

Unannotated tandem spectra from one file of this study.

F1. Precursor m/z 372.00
73.0000:1.00
147.0000:0.53
205.0000:0.37
319.0000:0.32
103.0000:0.24
160.0000:0.24
129.0000:0.20
217.0000:0.18
157.0000:0.17
133.0000:0.14
117.0000:0.13
320.0000:0.10
74.0000:0.08
148.0000:0.08
206.0000:0.07
89.0000:0.07
189.0000:0.06
229.0000:0.06
204.0000:0.05
149.0000:0.05
321.0000:0.05
131.0000:0.05
161.0000:0.05
75.0000:0.04
207.0000:0.04
218.0000:0.04
233.0000:0.03
130.0000:0.03

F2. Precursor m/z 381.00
73.0000:1.00
147.0000:0.17
103.0000:0.13
75.0000:0.13
205.0000:0.09
217.0000:0.08
319.0000:0.08
74.0000:0.08
117.0000:0.07
133.0000:0.04
129.0000:0.04
89.0000:0.03
157.0000:0.03

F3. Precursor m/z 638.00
73.0000:1.00
211.0000:0.17
299.0000:0.16
133.0000:0.14
75.0000:0.13
103.0000:0.12
89.0000:0.11
174.0000:0.09
74.0000:0.09
147.0000:0.07
135.0000:0.06
300.0000:0.05
77.0000:0.05
385.0000:0.05
225.0000:0.05
227.0000:0.04
212.0000:0.04
181.0000:0.03
384.0000:0.03
241.0000:0.03
207.0000:0.03

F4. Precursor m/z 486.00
156.0000:1.00
174.0000:0.85
75.0000:0.44
86.0000:0.36
128.0000:0.32
100.0000:0.32
71.0000:0.17
317.0000:0.17
230.0000:0.16
175.0000:0.14
88.0000:0.14
73.0000:0.13
115.0000:0.13
85.0000:0.12
74.0000:0.09
112.0000:0.08
84.0000:0.08
114.0000:0.08
132.0000:0.08
200.0000:0.07
140.0000:0.07
154.0000:0.07
176.0000:0.06
102.0000:0.06
130.0000:0.06
146.0000:0.06
70.0000:0.06
318.0000:0.05

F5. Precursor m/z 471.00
73.0000:1.00
75.0000:0.28
103.0000:0.25
147.0000:0.19
217.0000:0.16
205.0000:0.12
74.0000:0.11
319.0000:0.11
218.0000:0.10
117.0000:0.06
79.0000:0.05
189.0000:0.05
133.0000:0.05
89.0000:0.04
320.0000:0.04
143.0000:0.03

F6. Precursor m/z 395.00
73.0000:1.00
147.0000:0.30
103.0000:0.20
74.0000:0.15
217.0000:0.14
205.0000:0.13
319.0000:0.12
117.0000:0.11
129.0000:0.08
75.0000:0.07
157.0000:0.06
133.0000:0.06
87.0000:0.05
148.0000:0.04
320.0000:0.04
218.0000:0.03

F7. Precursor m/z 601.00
73.0000:1.00
75.0000:0.79
157.0000:0.29
245.0000:0.16
74.0000:0.12
147.0000:0.12
115.0000:0.10
174.0000:0.09
89.0000:0.09
129.0000:0.07
79.0000:0.07
175.0000:0.07
217.0000:0.06
246.0000:0.05
101.0000:0.05
173.0000:0.05
99.0000:0.05
91.0000:0.05
390.0000:0.05
76.0000:0.04
77.0000:0.04
231.0000:0.04
315.0000:0.04
133.0000:0.04
158.0000:0.04
205.0000:0.04
172.0000:0.04
159.0000:0.03

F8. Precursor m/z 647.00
73.0000:1.00
147.0000:0.58
74.0000:0.48
217.0000:0.48
89.0000:0.45
103.0000:0.38
157.0000:0.38
205.0000:0.37
319.0000:0.36
204.0000:0.33
115.0000:0.22
117.0000:0.20
113.0000:0.18
129.0000:0.18
87.0000:0.16
245.0000:0.15
75.0000:0.13
320.0000:0.12
243.0000:0.12
231.0000:0.11
79.0000:0.10
206.0000:0.09
145.0000:0.09
173.0000:0.09
307.0000:0.07
81.0000:0.07
259.0000:0.07
275.0000:0.07

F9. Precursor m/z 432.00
73.0000:1.00
218.0000:0.65
75.0000:0.22
100.0000:0.21
219.0000:0.13
147.0000:0.10
74.0000:0.09
179.0000:0.08
103.0000:0.07
220.0000:0.05
280.0000:0.05
117.0000:0.04
133.0000:0.03

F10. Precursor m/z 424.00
73.0000:1.00
204.0000:0.36
75.0000:0.29
324.0000:0.28
293.0000:0.25
131.0000:0.24
294.0000:0.18
203.0000:0.18
103.0000:0.16
205.0000:0.15
235.0000:0.15
115.0000:0.12
74.0000:0.10
77.0000:0.09
91.0000:0.09
89.0000:0.09
325.0000:0.09
119.0000:0.08
189.0000:0.07
295.0000:0.07
309.0000:0.06
192.0000:0.06
206.0000:0.05
323.0000:0.05
234.0000:0.05
102.0000:0.05
128.0000:0.05
219.0000:0.04

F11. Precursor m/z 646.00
73.0000:1.00
117.0000:0.66
147.0000:0.65
75.0000:0.62
244.0000:0.54
89.0000:0.35
205.0000:0.24
74.0000:0.17
374.0000:0.12
220.0000:0.11
148.0000:0.11
83.0000:0.10
133.0000:0.10
71.0000:0.10
84.0000:0.09
222.0000:0.09
100.0000:0.08
292.0000:0.08
101.0000:0.08
126.0000:0.08
245.0000:0.08
290.0000:0.08
85.0000:0.08
111.0000:0.08
110.0000:0.07
149.0000:0.07
150.0000:0.06
118.0000:0.06

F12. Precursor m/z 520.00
73.0000:1.00
75.0000:0.25
219.0000:0.20
293.0000:0.17
249.0000:0.13
74.0000:0.11
308.0000:0.10
140.0000:0.10
147.0000:0.07
115.0000:0.06
179.0000:0.06
103.0000:0.05
294.0000:0.05
220.0000:0.04
89.0000:0.04
203.0000:0.04
175.0000:0.04
133.0000:0.04
191.0000:0.04
139.0000:0.03
102.0000:0.03
135.0000:0.03
71.0000:0.03
76.0000:0.03
250.0000:0.03

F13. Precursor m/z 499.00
73.0000:1.00
147.0000:0.32
117.0000:0.27
75.0000:0.21
332.0000:0.10
74.0000:0.09
133.0000:0.09
129.0000:0.07
132.0000:0.05
205.0000:0.05
148.0000:0.05
103.0000:0.05
149.0000:0.04
131.0000:0.04
333.0000:0.04

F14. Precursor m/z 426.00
117.0000:1.00
73.0000:0.78
160.0000:0.16
75.0000:0.13
147.0000:0.12
118.0000:0.11
74.0000:0.07
161.0000:0.06
129.0000:0.06
277.0000:0.05
131.0000:0.05
133.0000:0.05
119.0000:0.04
89.0000:0.04

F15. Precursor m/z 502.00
73.0000:1.00
147.0000:0.31
103.0000:0.14
129.0000:0.14
140.0000:0.13
191.0000:0.12
217.0000:0.11
133.0000:0.09
74.0000:0.09
75.0000:0.08
318.0000:0.06
204.0000:0.06
305.0000:0.05
218.0000:0.05
93.0000:0.05
148.0000:0.04
131.0000:0.04
143.0000:0.04
149.0000:0.04
202.0000:0.03

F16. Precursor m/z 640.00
75.0000:1.00
73.0000:0.84
117.0000:0.84
129.0000:0.37
132.0000:0.31
145.0000:0.15
71.0000:0.15
83.0000:0.15
299.0000:0.11
77.0000:0.09
131.0000:0.09
147.0000:0.08
97.0000:0.08
84.0000:0.07
70.0000:0.07
85.0000:0.06
76.0000:0.06
81.0000:0.06
74.0000:0.05
98.0000:0.05
118.0000:0.05
82.0000:0.04
99.0000:0.04
130.0000:0.04
300.0000:0.03
133.0000:0.03
72.0000:0.03
89.0000:0.03

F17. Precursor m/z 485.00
73.0000:1.00
147.0000:0.24
103.0000:0.10
74.0000:0.09
292.0000:0.08
75.0000:0.07
205.0000:0.07
117.0000:0.07
333.0000:0.06
133.0000:0.05
319.0000:0.05
129.0000:0.05
140.0000:0.04
217.0000:0.04
148.0000:0.04
157.0000:0.03

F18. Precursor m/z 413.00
73.0000:1.00
217.0000:0.29
147.0000:0.15
103.0000:0.13
75.0000:0.12
129.0000:0.10
74.0000:0.09
89.0000:0.08
169.0000:0.07
133.0000:0.07
204.0000:0.06
117.0000:0.06
361.0000:0.06
218.0000:0.06
130.0000:0.05
148.0000:0.05
170.0000:0.05
189.0000:0.04
219.0000:0.04
131.0000:0.04
243.0000:0.03
157.0000:0.03
82.0000:0.03

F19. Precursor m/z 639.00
75.0000:1.00
299.0000:0.59
97.0000:0.41
83.0000:0.38
300.0000:0.19
71.0000:0.13
91.0000:0.13
93.0000:0.11
85.0000:0.10
111.0000:0.09
84.0000:0.09
76.0000:0.07
236.0000:0.05
301.0000:0.05
98.0000:0.04
77.0000:0.04
446.0000:0.03
407.0000:0.03

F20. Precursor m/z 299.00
73.0000:1.00
103.0000:0.74
210.0000:0.22
75.0000:0.18
91.0000:0.17
155.0000:0.13
228.0000:0.10
74.0000:0.10
104.0000:0.07
105.0000:0.05
90.0000:0.04
77.0000:0.04
211.0000:0.04
88.0000:0.04
126.0000:0.04
79.0000:0.03
93.0000:0.03
113.0000:0.03
72.0000:0.03
82.0000:0.03
87.0000:0.03

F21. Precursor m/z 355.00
73.0000:1.00
204.0000:0.40
191.0000:0.25
147.0000:0.20
74.0000:0.08
75.0000:0.08
217.0000:0.08
205.0000:0.08
103.0000:0.06
129.0000:0.06
133.0000:0.06
192.0000:0.04
117.0000:0.04
189.0000:0.03
206.0000:0.03
148.0000:0.03

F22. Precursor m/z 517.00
73.0000:1.00
147.0000:0.16
292.0000:0.13
239.0000:0.11
75.0000:0.08
74.0000:0.06
233.0000:0.05
306.0000:0.05
293.0000:0.03
204.0000:0.03

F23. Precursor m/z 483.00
73.0000:1.00
147.0000:0.24
103.0000:0.14
217.0000:0.09
292.0000:0.09
74.0000:0.09
75.0000:0.08
205.0000:0.07
117.0000:0.07
129.0000:0.05
133.0000:0.05
319.0000:0.04
148.0000:0.04
157.0000:0.03
189.0000:0.03
204.0000:0.03

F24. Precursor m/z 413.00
73.0000:1.00
147.0000:0.13
75.0000:0.13
217.0000:0.11
117.0000:0.10
129.0000:0.10
103.0000:0.09
74.0000:0.08
133.0000:0.06
157.0000:0.06
204.0000:0.04
361.0000:0.04
148.0000:0.04
218.0000:0.04
189.0000:0.04
169.0000:0.04
89.0000:0.03
101.0000:0.03
149.0000:0.03
191.0000:0.03

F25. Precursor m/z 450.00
73.0000:1.00
89.0000:0.30
211.0000:0.24
299.0000:0.16
133.0000:0.15
75.0000:0.14
227.0000:0.13
101.0000:0.10
74.0000:0.09
142.0000:0.07
158.0000:0.07
135.0000:0.07
147.0000:0.07
315.0000:0.07
77.0000:0.06
195.0000:0.06
300.0000:0.05
212.0000:0.05
253.0000:0.05
384.0000:0.05
116.0000:0.05
160.0000:0.05
225.0000:0.04
105.0000:0.04
103.0000:0.04
328.0000:0.04
181.0000:0.04
137.0000:0.03

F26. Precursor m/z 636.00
73.0000:1.00
147.0000:0.13
75.0000:0.12
447.0000:0.11
74.0000:0.09
448.0000:0.07
71.0000:0.05
133.0000:0.04
85.0000:0.04
70.0000:0.03
449.0000:0.03

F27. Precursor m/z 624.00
220.0000:1.00
292.0000:0.88
290.0000:0.70
75.0000:0.69
222.0000:0.67
150.0000:0.54
74.0000:0.48
110.0000:0.48
294.0000:0.41
111.0000:0.32
92.0000:0.28
98.0000:0.27
257.0000:0.26
255.0000:0.26
185.0000:0.24
184.0000:0.22
149.0000:0.21
86.0000:0.18
109.0000:0.18
123.0000:0.17
99.0000:0.16
221.0000:0.16
147.0000:0.15
291.0000:0.14
293.0000:0.13
122.0000:0.12
87.0000:0.12
128.0000:0.11

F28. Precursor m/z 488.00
73.0000:1.00
147.0000:0.20
217.0000:0.10
74.0000:0.09
103.0000:0.08
75.0000:0.07
117.0000:0.04
292.0000:0.04
129.0000:0.04
205.0000:0.04
133.0000:0.04
148.0000:0.03
333.0000:0.03

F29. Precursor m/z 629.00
73.0000:1.00
75.0000:0.88
117.0000:0.80
129.0000:0.30
84.0000:0.18
96.0000:0.15
79.0000:0.14
81.0000:0.13
85.0000:0.12
95.0000:0.12
116.0000:0.12
145.0000:0.10
74.0000:0.08
97.0000:0.08
98.0000:0.08
118.0000:0.08
83.0000:0.08
77.0000:0.07
82.0000:0.07
93.0000:0.07
76.0000:0.07
132.0000:0.06
71.0000:0.06
119.0000:0.06
72.0000:0.06
110.0000:0.06
155.0000:0.06
185.0000:0.06

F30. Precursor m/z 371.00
73.0000:1.00
204.0000:0.32
147.0000:0.13
74.0000:0.08
205.0000:0.07
103.0000:0.07
75.0000:0.07
220.0000:0.07
217.0000:0.06
89.0000:0.06
319.0000:0.06
129.0000:0.05
100.0000:0.05
148.0000:0.05
133.0000:0.04

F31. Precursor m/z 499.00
73.0000:1.00
147.0000:0.27
217.0000:0.14
74.0000:0.09
103.0000:0.08
267.0000:0.06
133.0000:0.05
89.0000:0.05
193.0000:0.04
191.0000:0.04
148.0000:0.04
75.0000:0.04
142.0000:0.04
305.0000:0.03
318.0000:0.03
84.0000:0.03
131.0000:0.03
319.0000:0.03

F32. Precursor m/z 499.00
73.0000:1.00
147.0000:0.25
103.0000:0.12
217.0000:0.10
74.0000:0.08
393.0000:0.06
133.0000:0.05
205.0000:0.04
75.0000:0.04
148.0000:0.04
117.0000:0.04
204.0000:0.03

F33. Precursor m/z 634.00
73.0000:1.00
147.0000:0.17
74.0000:0.10
217.0000:0.08
333.0000:0.07
79.0000:0.04
292.0000:0.04
103.0000:0.04
143.0000:0.04
71.0000:0.04

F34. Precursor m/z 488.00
73.0000:1.00
147.0000:0.11
74.0000:0.08
373.0000:0.08
217.0000:0.07
75.0000:0.05
133.0000:0.04
345.0000:0.04
103.0000:0.04
374.0000:0.03

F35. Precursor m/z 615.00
73.0000:1.00
211.0000:0.20
89.0000:0.18
299.0000:0.17
75.0000:0.17
133.0000:0.15
158.0000:0.13
174.0000:0.12
103.0000:0.11
74.0000:0.09
77.0000:0.09
135.0000:0.06
101.0000:0.06
147.0000:0.06
227.0000:0.06
300.0000:0.05
225.0000:0.05
385.0000:0.05
212.0000:0.04
105.0000:0.04
384.0000:0.04
181.0000:0.04
70.0000:0.03
241.0000:0.03
115.0000:0.03
137.0000:0.03

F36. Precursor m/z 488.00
73.0000:1.00
217.0000:0.22
147.0000:0.09
103.0000:0.08
174.0000:0.06
129.0000:0.06
218.0000:0.05
74.0000:0.05
75.0000:0.05
117.0000:0.03

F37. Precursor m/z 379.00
73.0000:1.00
117.0000:0.93
75.0000:0.86
129.0000:0.41
132.0000:0.37
145.0000:0.17
313.0000:0.14
131.0000:0.14
74.0000:0.10
118.0000:0.09
133.0000:0.08
76.0000:0.06
116.0000:0.06
77.0000:0.05
83.0000:0.05
81.0000:0.05
130.0000:0.05
72.0000:0.05
314.0000:0.05
95.0000:0.04
97.0000:0.04
147.0000:0.04
119.0000:0.04
71.0000:0.04
201.0000:0.03
98.0000:0.03
143.0000:0.03

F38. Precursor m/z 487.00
140.0000:1.00
73.0000:0.46
141.0000:0.09
75.0000:0.07
78.0000:0.06
74.0000:0.06
90.0000:0.06
147.0000:0.06
217.0000:0.06
110.0000:0.06
170.0000:0.05
103.0000:0.04
97.0000:0.03
292.0000:0.03

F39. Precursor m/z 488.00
73.0000:1.00
147.0000:0.14
217.0000:0.14
103.0000:0.12
75.0000:0.08
74.0000:0.08
321.0000:0.05
129.0000:0.05
117.0000:0.04
133.0000:0.03
218.0000:0.03

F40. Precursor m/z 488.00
73.0000:1.00
217.0000:0.13
147.0000:0.13
75.0000:0.09
103.0000:0.08
74.0000:0.08
129.0000:0.05
133.0000:0.04
117.0000:0.03
218.0000:0.03
297.0000:0.03

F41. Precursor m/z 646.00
383.0000:1.00
73.0000:0.60
221.0000:0.53
384.0000:0.41
385.0000:0.19
295.0000:0.10
382.0000:0.09
91.0000:0.07
222.0000:0.07
485.0000:0.07
386.0000:0.07
265.0000:0.07
191.0000:0.05
71.0000:0.05
79.0000:0.05
78.0000:0.04
296.0000:0.04
177.0000:0.04
223.0000:0.04
251.0000:0.04
135.0000:0.04
106.0000:0.04
486.0000:0.04
235.0000:0.03
76.0000:0.03
178.0000:0.03

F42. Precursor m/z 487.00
73.0000:1.00
147.0000:0.16
217.0000:0.15
103.0000:0.12
75.0000:0.10
74.0000:0.08
129.0000:0.07
117.0000:0.05
205.0000:0.05
133.0000:0.04
218.0000:0.04
204.0000:0.03

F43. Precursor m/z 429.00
73.0000:1.00
260.0000:0.40
217.0000:0.32
128.0000:0.28
75.0000:0.25
129.0000:0.23
147.0000:0.20
100.0000:0.17
74.0000:0.15
115.0000:0.11
218.0000:0.10
261.0000:0.09
244.0000:0.08
133.0000:0.07
131.0000:0.07
116.0000:0.05
170.0000:0.04
130.0000:0.04
117.0000:0.04
149.0000:0.04
98.0000:0.04
262.0000:0.04
148.0000:0.04
154.0000:0.04
219.0000:0.04
101.0000:0.03

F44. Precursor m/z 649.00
321.0000:1.00
322.0000:0.34
323.0000:0.18
233.0000:0.09
145.0000:0.03

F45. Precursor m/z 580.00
73.0000:1.00
87.0000:0.84
202.0000:0.56
129.0000:0.47
147.0000:0.37
75.0000:0.34
205.0000:0.27
173.0000:0.21
117.0000:0.17
91.0000:0.15
319.0000:0.14
157.0000:0.13
89.0000:0.12
133.0000:0.12
274.0000:0.12
79.0000:0.10
130.0000:0.10
116.0000:0.10
74.0000:0.10
100.0000:0.09
171.0000:0.09
78.0000:0.08
243.0000:0.08
131.0000:0.08
333.0000:0.08
203.0000:0.08
158.0000:0.07
213.0000:0.07

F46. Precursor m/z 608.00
321.0000:1.00
75.0000:0.47
322.0000:0.30
323.0000:0.18
91.0000:0.17
233.0000:0.08
79.0000:0.07
78.0000:0.06
77.0000:0.05
76.0000:0.04
140.0000:0.04
324.0000:0.04

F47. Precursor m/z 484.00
73.0000:1.00
147.0000:0.36
217.0000:0.21
191.0000:0.13
305.0000:0.12
129.0000:0.09
133.0000:0.08
74.0000:0.08
318.0000:0.07
103.0000:0.07
75.0000:0.05
148.0000:0.05
204.0000:0.05
218.0000:0.04
306.0000:0.04
131.0000:0.04
265.0000:0.04
149.0000:0.03
319.0000:0.03

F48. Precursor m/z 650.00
73.0000:1.00
71.0000:0.75
75.0000:0.50
85.0000:0.46
338.0000:0.22
323.0000:0.19
308.0000:0.18
249.0000:0.17
99.0000:0.16
83.0000:0.15
293.0000:0.15
70.0000:0.15
89.0000:0.13
77.0000:0.12
74.0000:0.11
175.0000:0.10
147.0000:0.10
191.0000:0.10
97.0000:0.10
113.0000:0.09
219.0000:0.09
145.0000:0.09
72.0000:0.08
324.0000:0.08
127.0000:0.08
117.0000:0.08
155.0000:0.08
160.0000:0.07

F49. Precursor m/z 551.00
73.0000:1.00
204.0000:0.81
81.0000:0.45
79.0000:0.32
95.0000:0.24
189.0000:0.24
82.0000:0.22
147.0000:0.21
74.0000:0.18
71.0000:0.16
205.0000:0.16
75.0000:0.16
77.0000:0.15
96.0000:0.15
103.0000:0.13
80.0000:0.13
129.0000:0.12
217.0000:0.11
109.0000:0.10
117.0000:0.10
83.0000:0.10
91.0000:0.10
93.0000:0.09
133.0000:0.09
110.0000:0.07
94.0000:0.07
85.0000:0.07
206.0000:0.07

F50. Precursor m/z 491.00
73.0000:1.00
258.0000:0.32
159.0000:0.29
74.0000:0.11
243.0000:0.11
129.0000:0.10
75.0000:0.08
84.0000:0.07
259.0000:0.07
89.0000:0.06
130.0000:0.05
115.0000:0.05
142.0000:0.05
160.0000:0.05
170.0000:0.04
227.0000:0.04
77.0000:0.04
102.0000:0.04
88.0000:0.03
128.0000:0.03
131.0000:0.03
147.0000:0.03
186.0000:0.03

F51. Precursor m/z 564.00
174.0000:1.00
86.0000:0.21
175.0000:0.16
91.0000:0.11
78.0000:0.08
159.0000:0.08
176.0000:0.08
79.0000:0.07
100.0000:0.07
286.0000:0.03
